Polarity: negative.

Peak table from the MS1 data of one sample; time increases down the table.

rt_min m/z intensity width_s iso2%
5.41 784.775 2.1e4 7 -
5.41 777.690 2.0e4 8 -
5.41 658.736 2.0e4 9 -
5.41 952.697 1.9e4 6 -
5.41 582.761 1.7e4 10 -
5.43 464.806 2.7e5 12 33
5.43 532.793 1.3e5 15 37
5.43 448.832 1.1e5 15 -
5.43 364.870 9.0e4 14 -
5.43 280.909 6.0e4 17 -
5.43 709.703 5.8e4 10 -
5.43 259.023 5.2e4 6 -
5.43 751.684 4.7e4 9 -
5.43 720.687 4.6e4 7 -
5.43 708.703 4.5e4 9 -
5.43 594.869 4.1e4 6 -
5.43 510.908 3.9e4 6 -
5.43 1122.525 3.2e4 9 -
5.43 884.710 3.1e4 7 -
5.43 834.647 3.1e4 7 -
5.43 625.741 3.1e4 9 -
5.43 743.697 3.0e4 9 -
5.43 426.946 3.0e4 6 -
5.43 972.574 3.0e4 9 -
5.43 872.638 2.6e4 9 -
5.43 450.830 2.6e4 15 -
5.43 1120.527 2.5e4 12 -
5.43 876.627 2.5e4 6 -
5.43 342.984 2.4e4 6 -
5.43 961.590 2.2e4 7 -
5.43 1003.573 2.0e4 7 -
5.43 826.659 2.0e4 9 -
5.43 214.919 1.9e4 9 -
5.43 968.674 1.9e4 6 -
5.43 366.868 1.8e4 15 -
5.46 632.729 3.6e5 9 50
5.46 716.690 3.6e5 9 57
5.46 380.844 3.1e5 12 27
5.46 548.767 3.0e5 10 39
5.46 296.882 2.8e5 12 -
5.46 800.652 2.7e5 9 66
5.46 884.614 2.0e5 9 76
5.46 212.921 1.3e5 12 -
5.46 952.603 1.1e5 12 -
5.46 968.577 1.0e5 9 96
5.46 1052.540 6.1e4 9 101
5.46 804.650 5.6e4 7 -
5.46 298.881 5.2e4 12 -
5.46 793.665 5.0e4 7 -
5.46 667.722 4.9e4 9 -
5.46 750.685 4.6e4 6 -
5.46 675.709 4.6e4 6 -
5.46 835.646 4.5e4 7 -
5.46 666.723 4.4e4 9 -
5.46 759.671 4.2e4 7 -
5.46 888.613 4.1e4 9 -
5.46 624.742 4.1e4 7 -
5.46 674.710 4.0e4 6 -
5.46 877.627 3.9e4 12 -
5.46 1138.499 3.8e4 7 -
5.46 758.671 3.4e4 7 -
5.46 1136.502 3.0e4 9 -
5.46 1056.534 2.8e4 7 -
5.46 918.610 2.6e4 7 89
5.46 1040.560 2.1e4 9 -
5.46 956.601 2.0e4 9 -
5.46 928.597 1.8e4 9 -
5.48 754.664 2.8e4 9 -
5.50 806.618 1.3e5 6 -
5.50 890.580 9.2e4 6 -
5.50 892.581 8.2e4 8 -
5.50 974.541 6.4e4 6 -
5.50 976.540 5.5e4 6 -
5.50 874.608 5.3e4 7 -
5.50 668.726 3.5e4 6 -
5.50 708.674 3.1e4 8 -
5.50 640.686 2.3e4 14 -
5.54 432.816 1.4e5 7 -
5.54 724.658 9.5e4 7 -
5.54 706.680 8.4e4 10 -
5.54 180.931 4.9e4 7 -
5.57 640.702 9.6e4 5 -
5.57 776.632 7.0e4 7 -
5.57 232.902 6.3e4 9 -
5.57 504.769 5.6e4 5 -
5.57 368.836 5.5e4 7 -
5.57 591.178 2.6e4 15 -
5.60 428.857 1.1e5 10 -
5.60 564.790 1.0e5 5 -
5.60 330.880 9.7e4 8 -
5.60 662.767 9.3e4 5 -
5.60 526.834 8.5e4 8 -
5.60 466.813 7.2e4 7 -
5.60 624.811 4.5e4 6 -
5.60 836.657 3.9e4 5 -
5.60 646.877 3.1e4 6 -
5.60 786.771 2.1e4 9 -
5.63 476.949 7.9e4 5 -
5.63 672.903 3.1e4 6 -
5.63 325.126 2.4e4 11 -
5.65 243.039 1.4e5 7 -
5.65 341.016 8.0e4 7 -
5.65 536.970 3.8e4 9 -
5.65 327.984 3.1e4 7 -
5.68 230.007 7.2e4 7 -
5.68 634.948 3.2e4 9 -
5.70 390.901 5.4e4 10 -
5.72 292.923 1.4e5 12 -
5.72 194.946 1.3e5 16 -
5.72 312.094 8.6e4 7 -
5.72 510.943 4.2e4 10 -
5.72 531.029 3.3e4 5 -
5.74 375.010 2.0e5 7 -
5.74 635.040 2.0e5 6 -
5.74 672.996 9.9e4 5 -
5.74 244.023 4.0e4 7 -
5.74 326.109 3.2e4 9 -
5.74 601.139 2.1e4 17 -
5.76 457.097 4.6e5 16 -
5.76 637.160 7.0e4 14 -
5.76 977.158 4.0e4 6 -
5.76 268.532 2.7e4 12 -
5.76 245.043 1.8e4 16 -
5.78 439.086 2.4e6 10 3
5.78 537.063 7.2e5 13 5
5.78 879.180 5.4e5 12 7
5.78 277.033 5.2e5 18 -
5.78 917.136 1.5e5 15 -
5.78 799.213 1.1e5 12 -
5.78 474.146 6.0e4 6 -
5.78 488.162 5.8e4 7 -
5.78 808.218 5.3e4 6 -
5.78 195.051 4.6e4 7 -
5.78 146.363 4.5e4 7 -
5.78 649.160 2.8e4 12 -
5.78 375.115 2.7e4 9 -
5.78 439.591 1.7e4 12 -
5.80 781.202 3.2e6 9 7
5.80 719.202 1.0e6 7 29
5.80 1123.320 6.5e5 7 16
5.80 390.602 1.4e5 7 -
5.80 1061.320 1.3e5 7 45
5.80 219.543 1.2e5 10 -
5.80 1221.297 7.2e4 9 -
5.80 260.404 5.5e4 7 -
5.80 638.184 5.0e4 12 -
5.80 359.602 4.7e4 6 -
5.80 605.194 3.8e4 9 -
5.80 889.247 3.8e4 5 -
5.80 830.279 2.3e4 7 -
5.80 1197.252 1.7e4 11 -
5.83 377.086 1.6e6 9 33
5.83 619.150 7.0e5 13 6
5.83 557.149 4.2e5 9 29
5.83 800.238 1.1e5 7 64
5.83 341.109 9.8e4 15 -
5.83 961.267 9.7e4 10 -
5.83 188.543 8.0e4 7 -
5.83 855.136 5.7e4 13 57
5.83 107.517 4.8e4 12 -
5.83 1259.255 4.5e4 9 -
5.83 883.270 3.1e4 8 -
5.83 640.180 3.1e4 10 -
5.83 189.542 2.6e4 8 -
5.83 561.663 2.4e4 9 -
5.83 793.134 2.0e4 9 -
5.85 215.033 1.4e6 13 31
5.85 458.120 5.4e4 12 -
5.85 197.549 4.3e4 12 -
5.85 951.306 3.6e4 7 -
5.85 309.576 2.5e4 12 -
5.85 881.273 2.4e4 9 -
5.85 979.275 2.3e4 9 -
5.85 1142.357 2.3e4 6 -
5.85 138.517 2.1e4 17 -
5.87 395.096 8.9e5 13 29
5.87 609.189 1.9e5 9 -
5.87 729.231 4.2e4 12 -
5.87 460.117 3.2e4 12 -
5.87 541.152 2.5e4 10 -
5.87 539.155 2.3e4 12 -
5.89 267.072 1.5e5 11 -
5.89 447.136 1.1e5 10 -
5.89 707.166 7.5e4 9 -
5.89 717.127 5.9e4 16 -
5.89 901.163 3.5e4 15 -
5.89 476.131 3.2e4 17 -
5.89 513.019 2.8e4 20 -
5.89 575.160 1.9e4 6 -
5.89 1053.072 1.6e4 9 -
5.91 575.019 8.7e4 19 -
5.91 179.056 5.8e4 16 -
5.91 365.049 4.0e4 11 -
5.91 278.036 3.7e4 15 -
5.91 567.178 3.6e4 11 -
5.91 919.138 2.1e4 13 -
5.91 478.128 1.8e4 15 -
5.91 935.148 1.5e4 9 -
5.94 225.062 2.6e5 17 -
5.94 387.115 1.6e5 18 -
